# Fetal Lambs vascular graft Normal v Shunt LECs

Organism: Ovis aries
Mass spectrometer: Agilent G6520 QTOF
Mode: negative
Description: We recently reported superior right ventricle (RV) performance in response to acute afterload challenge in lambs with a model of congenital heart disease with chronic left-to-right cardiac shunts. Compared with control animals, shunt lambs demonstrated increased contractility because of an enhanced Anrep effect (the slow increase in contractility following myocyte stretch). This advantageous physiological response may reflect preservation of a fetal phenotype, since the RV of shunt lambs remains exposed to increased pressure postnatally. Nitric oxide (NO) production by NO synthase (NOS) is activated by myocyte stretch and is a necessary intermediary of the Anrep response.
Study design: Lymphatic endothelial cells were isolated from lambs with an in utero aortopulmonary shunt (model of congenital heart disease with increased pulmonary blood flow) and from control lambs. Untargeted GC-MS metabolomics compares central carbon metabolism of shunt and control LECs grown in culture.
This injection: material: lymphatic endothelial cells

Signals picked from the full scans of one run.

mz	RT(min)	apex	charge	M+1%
258.930	5.83	5.6e3	-	-
201.036	5.84	1.5e4	-	-
420.939	5.84	1.3e4	-	-
340.934	5.86	1.1e4	-	-
562.895	5.86	5.6e3	-	-
118.969	5.91	2.1e4	-	-
478.898	5.91	6.4e3	-	-
560.900	5.93	5.6e3	-	-
538.852	5.93	5.3e3	-	-
148.981	5.93	5.2e3	-	-
257.075	5.94	7.0e3	-	-
480.894	5.96	6.3e3	-	-
398.892	6.01	8.0e3	-	-
396.895	6.01	7.6e3	-	-
314.892	6.04	1.2e4	-	-
235.009	6.04	5.8e3	-	-
218.103	6.04	5.3e3	-	-
234.886	6.09	5.4e3	-	-
316.889	6.11	1.2e4	-	-
374.847	6.13	5.8e3	-	-
221.023	6.16	1.0e4	-	-
514.808	6.16	5.3e3	-	-
292.845	6.21	1.3e4	-	-
207.008	6.26	7.0e3	-	-
232.889	6.28	5.3e3	-	-
294.842	6.29	6.6e3	-	-
290.848	6.33	1.1e4	-	-
208.845	6.54	7.4e3	-	-
620.548	6.59	5.3e3	-	-
212.839	6.59	5.1e3	-	-
221.019	6.61	8.5e3	-	-
92.928	6.63	3.8e4	-	-
94.925	6.63	2.4e4	-	-
152.883	6.63	1.3e4	-	-
562.588	6.63	1.0e4	-	-
500.635	6.63	7.6e3	-	-
203.017	6.66	5.3e3	-	-
981.891	6.68	1.3e4	-	-
207.006	6.69	5.7e3	-	-
92.937	6.78	3.9e4	-	-
705.910	6.78	6.8e3	-	-
124.013	6.81	1.5e4	-	-
218.099	6.81	5.3e3	-	-
187.991	6.84	5.3e3	-	-
965.873	6.88	6.1e4	-	-
208.842	6.93	9.0e3	-	-
738.374	6.93	5.8e3	-	-
806.889	6.93	5.5e3	-	-
255.224	6.93	5.3e3	-	-
995.877	6.94	5.7e3	-	-
185.993	6.96	1.6e4	-	-
912.221	6.96	5.8e3	1	52
1030.111	6.96	5.6e3	-	-
94.934	6.98	2.5e4	-	-
210.838	6.98	1.2e4	-	-
446.632	6.98	9.7e3	-	-
506.578	6.98	7.3e3	-	-
324.743	6.98	7.2e3	-	-
212.835	6.98	6.3e3	-	-
956.847	6.98	5.6e3	-	-
386.686	6.98	5.5e3	-	-
792.329	6.99	1.3e4	-	-
272.783	6.99	1.2e4	-	-
328.736	6.99	1.1e4	-	-
957.843	6.99	9.8e3	1	25
564.527	6.99	9.4e3	-	-
970.168	6.99	7.0e3	-	-
734.382	6.99	6.2e3	1	47
852.276	6.99	5.6e3	1	67
616.488	6.99	5.3e3	-	-
128.041	7.01	6.5e4	1	7
966.872	7.01	2.7e4	-	-
326.739	7.01	1.4e4	-	-
442.639	7.01	1.2e4	-	-
618.483	7.01	1.0e4	-	-
281.235	7.01	8.1e3	-	-
1015.846	7.01	7.6e3	1	26
676.433	7.01	7.4e3	1	48
622.476	7.01	6.2e3	-	-
1028.116	7.01	6.0e3	1	46
790.334	7.01	5.5e3	-	-
966.001	7.06	5.9e4	-	-
981.020	7.06	5.7e4	1	19
240.969	7.06	6.4e3	-	-
798.321	7.11	1.0e4	1	16
736.379	7.11	9.3e3	-	-
290.833	7.11	5.7e3	-	-
1030.114	7.11	5.6e3	-	-
805.890	7.14	2.6e4	-	-
444.636	7.14	1.7e4	-	-
792.331	7.14	1.4e4	1	31
328.736	7.14	1.3e4	-	-
620.481	7.14	1.2e4	-	-
446.633	7.14	1.1e4	-	-
981.895	7.14	1.1e4	-	-
564.528	7.14	1.1e4	-	-
386.687	7.14	6.8e3	-	-
240.962	7.14	6.3e3	-	-
141.021	7.14	5.8e3	-	-
92.936	7.16	4.1e4	-	-
94.933	7.16	2.6e4	-	-
119.042	7.16	2.2e4	1	9
852.278	7.16	6.7e3	-	-
790.337	7.16	6.4e3	-	-
212.835	7.16	6.1e3	-	-
1088.062	7.16	5.3e3	-	-
128.041	7.21	7.6e4	-	-
562.532	7.21	1.9e4	-	-
794.328	7.21	1.9e4	-	-
326.740	7.21	1.7e4	-	-
796.325	7.21	1.6e4	-	-
272.783	7.21	1.4e4	-	-
676.434	7.21	9.3e3	-	-
968.175	7.21	7.3e3	-	-
738.375	7.21	6.8e3	-	-
705.914	7.21	6.4e3	-	-
440.643	7.21	6.2e3	-	-
498.592	7.21	5.7e3	-	-
279.233	7.51	5.8e3	-	-
281.248	7.69	9.4e3	-	-
967.999	7.73	8.9e3	-	-
966.998	7.79	4.1e4	-	-
255.233	7.83	6.3e3	-	-
996.011	7.86	9.0e3	-	-
119.036	7.94	2.5e4	1	8
124.007	7.99	1.9e4	-	-
248.972	8.06	5.6e3	-	-
1015.983	8.08	1.5e4	-	-
151.055	8.18	1.8e4	-	-
982.992	8.21	5.2e4	-	-
212.839	8.36	7.9e3	-	-
983.994	8.39	1.1e4	-	-
556.596	8.81	7.5e3	-	-
737.463	8.84	5.3e3	-	-
968.299	8.86	9.3e3	-	-
210.842	8.88	1.4e4	-	-
330.753	8.89	8.2e3	-	-
825.400	8.89	5.7e3	-	-
145.062	8.96	4.7e4	-	-
208.845	8.96	1.1e4	-	-
168.836	8.96	7.8e3	-	-
790.429	8.98	8.4e3	-	-
154.881	8.98	8.0e3	-	-
170.833	9.04	1.1e4	-	-
384.717	9.04	9.6e3	-	-
734.467	9.06	9.5e3	-	-
203.020	9.06	6.6e3	-	-
326.759	9.08	2.2e4	-	-
969.298	9.08	5.8e3	-	-
850.386	9.09	5.8e3	-	-
966.303	9.09	5.3e3	-	-
856.374	9.11	6.2e3	-	-
92.928	9.13	4.5e4	-	-
649.526	9.13	6.2e3	-	-
971.295	9.13	5.5e3	-	-
498.637	9.14	8.5e3	-	-
881.362	9.14	5.6e3	-	-
853.380	9.16	5.9e3	-	-
96.922	9.16	5.1e3	-	-
94.925	9.18	2.8e4	-	-
794.422	9.18	2.7e4	-	-
792.425	9.18	1.9e4	1	33
914.334	9.18	6.7e3	-	-
912.337	9.19	9.2e3	-	-
798.416	9.21	1.5e4	-	-
676.508	9.21	1.3e4	-	-
972.292	9.21	8.4e3	1	39
679.503	9.21	5.4e3	-	-
911.339	9.23	5.7e3	-	-
736.463	9.26	1.2e4	-	-
970.295	9.26	1.1e4	-	-
1028.254	9.26	1.0e4	-	-
386.714	9.26	9.9e3	-	-
1088.209	9.26	7.9e3	-	-
1086.214	9.26	7.8e3	-	-
823.404	9.26	6.2e3	-	-
620.546	9.28	1.8e4	1	18
500.634	9.29	2.3e4	-	-
796.419	9.29	2.3e4	-	-
440.679	9.29	8.8e3	-	-
266.804	9.31	5.2e4	-	-
150.886	9.31	2.2e4	-	-
852.381	9.31	9.9e3	-	-
910.341	9.31	8.0e3	-	-
1000.274	9.31	5.7e3	1	78
940.319	9.31	5.4e3	-	-
502.631	9.33	3.2e4	-	-
442.676	9.33	2.2e4	-	-
678.504	9.33	1.5e4	-	-
622.543	9.33	1.0e4	-	-
680.502	9.33	1.0e4	1	22
795.426	9.33	7.2e3	-	-
800.413	9.33	6.5e3	-	-
882.360	9.33	6.1e3	-	-
648.527	9.33	6.1e3	-	-
1087.212	9.33	5.3e3	-	-
172.831	9.34	9.3e3	-	-
738.460	9.34	9.0e3	-	-
674.512	9.34	6.2e3	-	-
388.712	9.34	5.4e3	-	-
268.801	9.36	8.4e4	-	-
560.590	9.36	3.3e4	-	-
152.884	9.36	2.2e4	-	-
618.549	9.36	1.7e4	-	-
566.581	9.36	6.3e3	-	-
270.798	9.38	5.4e4	-	-
562.587	9.38	2.9e4	-	-
504.628	9.38	2.3e4	-	-
564.584	9.38	1.6e4	-	-
1144.174	9.38	6.7e3	-	-
824.401	9.38	6.5e3	-	-
883.359	9.38	5.8e3	-	-
1032.247	9.38	5.6e3	1	34
735.467	9.38	5.1e3	-	-
616.552	9.39	9.7e3	-	-
1058.232	9.39	5.1e3	-	-
444.673	9.41	2.5e4	-	-
1148.165	9.41	5.7e3	1	55
913.335	9.41	5.1e3	-	-
999.277	9.43	5.8e3	-	-
1029.252	9.43	5.3e3	-	-
558.593	9.44	2.3e4	-	-
324.762	9.44	1.2e4	-	-
1146.168	9.44	8.2e3	-	-
766.441	9.44	5.9e3	-	-
446.670	9.46	1.6e4	-	-
506.625	9.46	1.1e4	-	-
764.445	9.48	5.5e3	-	-
647.530	9.48	5.3e3	-	-
650.524	9.48	5.1e3	-	-
765.445	9.49	6.0e3	-	-
854.378	9.51	9.7e3	-	-
1030.250	9.51	9.5e3	-	-
1026.258	9.51	7.6e3	1	61
328.756	9.54	1.8e4	-	-
677.507	9.56	6.1e3	-	-
448.667	9.59	6.7e3	-	-
855.978	9.74	7.0e3	1	24
272.795	9.82	1.8e4	-	-
955.974	9.94	2.1e5	-	-
957.970	9.96	6.8e4	1	20
154.062	10.01	9.5e3	-	-
956.975	10.11	4.0e4	-	-
197.808	10.21	1.8e4	1	4
195.811	10.22	1.6e4	-	-
1033.988	10.22	8.1e3	-	-
218.103	10.24	4.4e4	1	12
276.061	10.24	5.3e3	-	-
162.839	10.26	8.5e3	-	-
1010.025	10.26	5.9e3	1	29
185.994	10.27	4.2e4	1	7
146.983	10.27	1.5e4	-	-
148.980	10.27	5.2e3	-	-
966.002	10.29	2.0e5	1	21
201.038	10.29	1.3e4	-	-
279.060	10.31	1.8e4	1	12
102.956	10.31	9.4e3	-	-
157.011	10.31	7.5e3	-	-
125.873	10.31	5.9e3	-	-
89.025	10.31	5.5e3	-	-
196.023	10.32	2.6e4	1	9
112.985	10.32	9.7e3	-	-
160.842	10.32	9.3e3	-	-
171.027	10.32	8.4e3	-	-
348.966	10.32	5.1e3	-	-
128.035	10.34	1.9e5	1	6
118.969	10.34	6.7e3	-	-
276.994	10.34	6.3e3	-	-
116.972	10.36	2.0e4	-	-
442.033	10.36	7.1e3	-	-
360.027	10.36	5.9e3	-	-
374.040	10.37	1.1e4	1	19
150.017	10.37	9.9e3	-	-
362.981	10.37	6.8e3	-	-
210.038	10.39	5.2e4	1	9
456.043	10.39	1.2e4	1	20
292.039	10.39	7.5e3	-	-
538.043	10.39	7.2e3	-	-
232.020	10.39	7.2e3	-	-
314.023	10.39	6.4e3	-	-
444.983	10.39	5.3e3	-	-
715.035	10.51	8.5e3	-	-
470.032	10.51	5.2e3	-	-
469.029	10.56	3.6e4	-	-
633.035	10.56	1.4e4	1	20
619.019	10.57	1.2e4	1	22
387.026	10.59	5.6e4	-	-
551.032	10.59	2.3e4	-	-
738.999	10.59	7.5e3	-	-
305.023	10.61	4.3e4	-	-
656.997	10.62	1.0e4	-	-
701.019	10.62	8.4e3	-	-
888.985	10.62	5.2e3	-	-
388.029	10.64	6.8e3	-	-
696.982	10.64	6.3e3	-	-
59.014	10.66	5.9e4	-	-
537.017	10.67	1.8e4	-	-
141.017	10.69	2.8e5	-	-
223.020	10.69	2.8e4	-	-
642.981	10.69	9.5e3	-	-
455.013	10.71	2.3e4	-	-
560.978	10.71	1.1e4	-	-
509.019	10.71	9.7e3	-	-
724.983	10.71	8.9e3	-	-
440.999	10.71	8.0e3	-	-
495.004	10.72	6.7e3	-	-
209.004	10.74	1.1e4	-	-
523.001	10.76	7.4e3	-	-
358.996	10.77	9.0e3	-	-
605.003	10.77	5.8e3	-	-
682.971	10.77	5.7e3	-	-
373.010	10.79	2.9e4	-	-
291.007	10.79	2.0e4	1	11
687.000	10.81	5.3e3	-	-
806.988	10.82	1.1e4	1	23
821.000	10.82	5.4e3	-	-
427.017	10.84	1.3e4	-	-
127.001	10.86	6.9e4	-	-
748.946	10.87	5.6e3	-	-
263.015	10.91	6.2e3	-	-
345.015	10.92	2.0e4	-	-
574.994	10.94	1.3e4	-	-
142.020	10.94	1.3e4	-	-
492.990	10.96	1.4e4	1	16
614.982	10.96	6.9e3	-	-
600.970	10.96	6.2e3	-	-
410.987	10.97	2.0e4	-	-
666.943	11.07	5.3e3	-	-
330.999	11.22	9.3e3	-	-
478.975	11.32	1.0e4	-	-
413.002	11.36	7.8e3	-	-
546.964	11.39	5.1e3	-	-
175.043	11.44	9.3e3	-	-
382.959	11.44	5.1e3	-	-
396.971	11.46	1.4e4	-	-
518.966	11.49	6.5e3	-	-
532.980	11.52	6.9e3	1	19
314.968	11.56	1.2e4	-	-
584.938	11.56	5.2e3	-	-
328.984	11.57	2.1e4	1	10
232.965	11.57	1.1e4	-	-
436.963	11.57	5.9e3	-	-
516.949	11.59	5.7e3	-	-
368.975	11.61	1.0e4	-	-
450.978	11.64	7.4e3	1	16
502.934	11.66	5.8e3	-	-
246.981	11.67	2.5e4	-	-
308.098	11.69	9.3e3	1	18
272.957	11.69	6.2e3	-	-
354.960	11.72	6.3e3	-	-
420.932	11.74	6.2e3	-	-
181.009	11.74	5.8e3	-	-
338.930	11.82	6.2e3	-	-
352.944	11.84	9.3e3	-	-
434.947	11.84	7.1e3	-	-
286.973	11.87	1.1e4	-	-
151.026	11.89	2.3e4	-	-
718.760	11.89	6.0e3	1	21
392.936	11.91	5.6e3	-	-
824.724	11.92	1.0e4	1	17
256.924	11.92	6.2e3	-	-
173.104	11.96	5.1e3	-	-
930.688	11.97	7.9e3	1	19
324.094	12.07	5.3e3	1	18
167.020	12.26	9.7e3	-	-
154.012	12.52	5.6e3	-	-
132.030	12.54	7.6e3	-	-
236.015	12.59	6.9e3	-	-
146.046	12.62	9.9e4	1	6
273.991	12.62	1.9e4	-	-
208.020	12.62	9.4e3	-	-
313.984	12.62	9.0e3	-	-
570.971	12.62	7.3e3	-	-
355.994	12.62	6.3e3	-	-
676.936	12.62	6.2e3	1	21
337.061	12.62	5.7e3	1	17
290.023	12.62	5.5e3	-	-
610.964	12.62	5.3e3	-	-
399.035	12.62	5.1e3	-	-
168.027	12.64	7.2e4	1	7
250.030	12.64	1.8e4	1	12
128.035	12.64	1.5e4	1	10
359.044	12.64	1.2e4	1	12
379.955	12.64	1.2e4	-	-
419.947	12.64	9.4e3	-	-
465.007	12.64	6.4e3	-	-
315.081	12.64	5.8e3	-	-
485.919	12.66	1.4e4	1	12
591.884	12.66	9.8e3	1	17
697.848	12.66	6.4e3	-	-
504.997	12.66	5.5e3	-	-
909.776	12.69	8.9e3	1	21
525.912	12.69	6.7e3	-	-
182.043	12.81	5.9e3	-	-
270.942	12.82	1.2e4	1	6
310.934	12.82	7.7e3	-	-
376.906	12.82	6.9e3	-	-
632.794	12.87	5.5e3	1	13
367.881	12.89	6.5e3	-	-
334.895	12.91	1.9e4	-	-
